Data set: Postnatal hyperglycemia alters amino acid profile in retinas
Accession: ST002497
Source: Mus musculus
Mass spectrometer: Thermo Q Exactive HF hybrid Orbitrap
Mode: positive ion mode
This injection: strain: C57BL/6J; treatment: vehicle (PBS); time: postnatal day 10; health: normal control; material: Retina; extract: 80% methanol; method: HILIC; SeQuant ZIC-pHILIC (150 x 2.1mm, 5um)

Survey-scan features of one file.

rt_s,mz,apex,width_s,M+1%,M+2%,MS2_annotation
405,137.016,2.1e6,9,-,-,
405,103.055,1.5e6,16,7,-,
405,175.110,1.3e6,18,-,-,
407,166.086,7.4e7,19,10,-,
407,120.081,2.0e7,19,7,-,
407,129.105,4.7e6,19,-,-,
408,159.028,2.3e7,34,4,-,
408,176.113,2.1e7,19,-,-,
408,302.124,1.9e7,15,13,1,
408,200.054,1.6e6,33,8,-,
410,312.151,5.2e6,15,6,-,
410,137.075,3.6e6,10,-,-,
410,137.017,2.5e6,13,-,-,
411,166.125,5.9e5,13,11,-,
413,175.001,1.3e6,32,-,-,
414,137.074,4.7e6,17,-,-,
414,110.035,6.5e5,23,-,-,
415,295.066,1.9e7,23,9,-,
415,138.043,6.6e6,22,5,-,
415,178.072,1.7e6,23,7,-,
415,119.035,6.1e5,20,-,-,
417,137.046,4.6e8,23,6,-,
417,273.084,1.4e7,19,10,-,C10H9N8O2+
417,154.072,1.9e6,20,-,-,
422,182.103,4.5e5,24,9,-,
424,240.109,8.9e5,29,11,-,C9H14N5O3+
424,364.136,7.5e5,13,13,-,
426,137.017,2.5e6,6,-,-,
426,181.009,8.3e5,18,5,-,
427,112.051,2.7e6,18,3,-,
428,137.016,2.0e6,5,-,-,
429,228.097,1.2e6,18,11,-,C9H14N3O4+
431,137.076,6.5e5,9,-,-,
432,137.075,8.3e5,13,-,-,
433,268.140,2.2e6,13,10,1,C11H18N5O3+
434,262.164,4.6e6,20,12,-,CAR 5:0;O; C12H23NO5 [M+H]+
440,427.108,6.3e5,11,14,-,
442,132.074,5.7e5,13,-,-,
444,121.072,1.3e7,14,2,-,
444,102.067,3.3e6,15,2,-,
445,132.102,5.5e7,20,7,-,
445,86.097,8.0e6,18,-,-,
445,92.111,2.6e6,18,-,-,
445,173.128,6.2e5,14,-,-,
447,132.129,5.3e5,7,-,-,
449,204.174,1.3e6,6,-,-,
449,219.097,9.1e5,19,-,-,
450,190.082,5.7e5,10,-,-,
450,132.075,4.4e5,14,-,-,
453,204.175,3.4e6,14,11,-,
453,131.053,4.8e5,9,-,-,
454,144.102,6.7e5,31,7,-,
456,204.176,3.7e6,5,10,-,
456,137.075,2.0e6,10,7,-,
456,269.010,7.5e5,15,-,-,
457,204.123,4.5e8,18,10,1,
457,130.050,1.3e7,15,-,-,
457,537.169,1.1e7,16,18,3,C20H25N8O10+
457,85.029,3.0e6,17,3,-,
457,138.043,2.7e6,19,6,-,
457,270.085,1.5e6,18,-,-,
457,171.076,9.3e5,14,-,-,
457,372.151,5.1e5,25,16,-,
459,137.046,2.2e8,19,5,-,
459,269.087,1.4e8,19,11,1,
459,430.156,5.8e6,13,14,2,
459,141.066,2.9e6,13,6,-,
459,84.045,2.7e6,15,5,-,
459,205.120,1.2e6,17,7,25,
459,123.055,7.5e5,10,-,-,
459,215.762,6.7e5,13,-,-,
459,110.035,6.4e5,21,-,-,
459,166.086,5.9e5,6,-,-,
459,268.104,5.1e5,7,-,-,
460,162.076,6.7e7,14,6,1,
460,116.071,2.3e6,14,5,-,
460,145.049,1.7e6,14,4,-,
460,178.072,8.0e5,17,13,-,
461,269.167,9.2e5,14,11,-,
461,118.109,5.7e5,8,-,-,
463,204.070,3.0e6,15,5,-,
463,269.010,7.3e5,8,9,-,
463,112.051,5.4e5,19,-,-,
463,314.145,4.7e5,23,-,-,
463,162.039,4.3e5,8,-,-,
465,137.075,1.9e6,6,5,-,
465,137.017,1.9e6,9,-,-,
465,269.169,6.6e5,11,12,-,
467,400.182,2.6e6,16,18,-,
468,407.199,1.1e6,15,11,-,
469,559.151,7.4e6,31,18,-,C20H24N8NaO10+
469,92.111,5.8e6,17,-,-,
469,118.063,2.2e6,5,6,-,
469,118.109,1.7e6,5,-,-,
469,132.074,5.0e5,11,-,-,
469,138.116,4.4e5,17,-,-,
471,139.119,2.0e7,17,-,-,
471,88.076,1.2e7,15,3,-,
471,86.097,1.1e7,15,4,1,
471,189.087,4.0e6,15,7,-,Aceglutamide; C7H12N2O4 [M+H]+
471,133.105,2.8e6,14,2,-,
472,118.086,2.2e8,17,6,-,
472,332.096,8.1e5,22,14,-,
472,119.083,6.5e5,14,-,-,
472,132.075,4.3e5,10,-,-,
473,291.069,1.2e7,18,10,1,
475,118.063,2.5e6,14,5,-,
475,118.109,2.2e6,16,5,-,
475,307.043,1.2e6,21,11,9,
476,248.149,1.5e7,18,10,1,CAR 4:0;O; C11H21NO5 [M+H]+
476,118.063,1.6e6,12,-,-,
476,473.178,8.7e5,18,21,5,
478,150.026,4.6e5,8,11,8,
481,150.025,9.3e5,8,6,4,
483,212.095,1.1e7,63,-,-,C7H18NO4S+
483,150.091,1.0e6,8,5,5,
483,164.092,8.5e5,13,6,-,
483,151.058,6.0e5,15,-,-,
484,150.058,1.0e8,16,5,5,Methionine; C5H11NO2S [M+H]+
484,133.032,1.5e7,16,4,3,
484,104.053,4.3e6,16,3,4,
484,139.050,4.1e6,16,4,-,
484,159.092,5.1e5,17,-,-,
486,205.097,4.4e7,17,12,-,Tryptophan; C11H12N2O2 [M+H]+
486,156.072,3.0e7,16,-,-,
486,188.070,1.9e7,17,11,-,
486,227.079,3.1e6,16,9,-,
486,158.068,1.3e6,13,-,-,
486,155.069,1.2e6,15,-,-,
486,234.077,1.2e6,27,8,4,
486,109.064,1.1e6,15,-,-,
486,150.092,9.7e5,10,6,5,
486,409.187,9.4e5,13,23,3,
486,102.055,9.0e5,15,4,-,
486,146.060,7.4e5,17,9,84,
486,249.061,6.3e5,22,11,-,
487,150.025,8.6e5,8,-,-,
490,171.113,7.7e5,75,-,-,
491,144.982,2.6e6,64,3,-,
494,187.036,9.1e5,15,3,-,
495,138.055,2.8e6,16,6,-,
498,157.061,2.4e6,15,4,1,
499,245.160,3.7e6,17,9,-,
503,244.093,2.9e7,18,10,1,
503,112.051,2.1e7,18,4,-,
503,487.178,1.1e7,16,19,3,
503,266.074,6.3e6,18,9,1,
503,509.160,1.8e6,16,18,3,
505,146.980,1.1e6,57,-,-,
508,417.124,1.7e6,13,13,1,
508,119.016,1.6e6,14,3,3,
508,187.108,1.2e6,15,7,-,
508,136.043,6.0e5,11,-,-,
509,395.142,5.7e6,12,12,1,
511,152.091,6.7e5,4,-,-,
517,153.041,4.3e5,24,-,-,
519,627.187,6.1e6,15,17,2,
519,153.054,2.3e6,20,5,-,
519,215.065,4.5e5,29,-,-,
520,152.056,1.3e8,21,6,-,
520,303.106,4.9e6,13,10,-,C10H11N10O2+
520,127.050,9.4e5,13,4,-,
520,196.020,6.6e5,21,6,-,
520,255.120,5.8e5,17,9,9,
520,104.090,4.3e5,8,-,-,
521,325.088,5.7e6,23,10,-,
521,135.030,6.1e5,20,4,-,
523,152.091,1.2e6,17,5,-,
523,148.097,8.6e5,17,-,-,
524,104.071,4.4e7,16,0,-,
524,105.074,1.9e6,13,1,-,
524,152.022,1.3e6,17,6,-,
525,174.038,1.1e7,27,4,-,
526,281.135,7.9e5,12,12,-,
529,190.012,7.5e5,29,5,-,
529,104.052,4.5e5,10,-,-,
530,130.086,1.8e7,15,6,-,
530,130.159,4.4e6,27,6,-,
530,269.135,1.1e6,10,10,-,
530,74.097,1.0e6,144,-,-,
530,84.081,1.0e6,15,5,-,
532,457.130,1.5e6,10,15,2,
533,118.109,5.6e5,6,-,-,
535,212.095,1.2e7,32,6,-,
535,306.080,7.1e6,33,9,-,
536,170.092,7.7e6,18,5,-,
536,118.110,7.5e5,15,-,-,
538,72.081,9.4e6,14,4,-,
538,77.092,1.8e6,14,-,-,
538,159.113,5.6e5,12,6,-,
538,123.097,4.9e5,12,-,-,
539,118.086,6.9e7,14,0,-,
539,124.100,1.5e7,15,0,-,
539,119.090,3.9e6,14,2,-,
540,322.054,6.4e5,30,11,-,
540,310.176,5.0e5,18,16,-,
540,214.091,4.3e5,23,-,-,
541,284.098,5.3e7,18,11,1,
541,567.191,1.8e6,16,22,-,C20H27N10O10+
541,589.173,1.8e6,23,20,5,
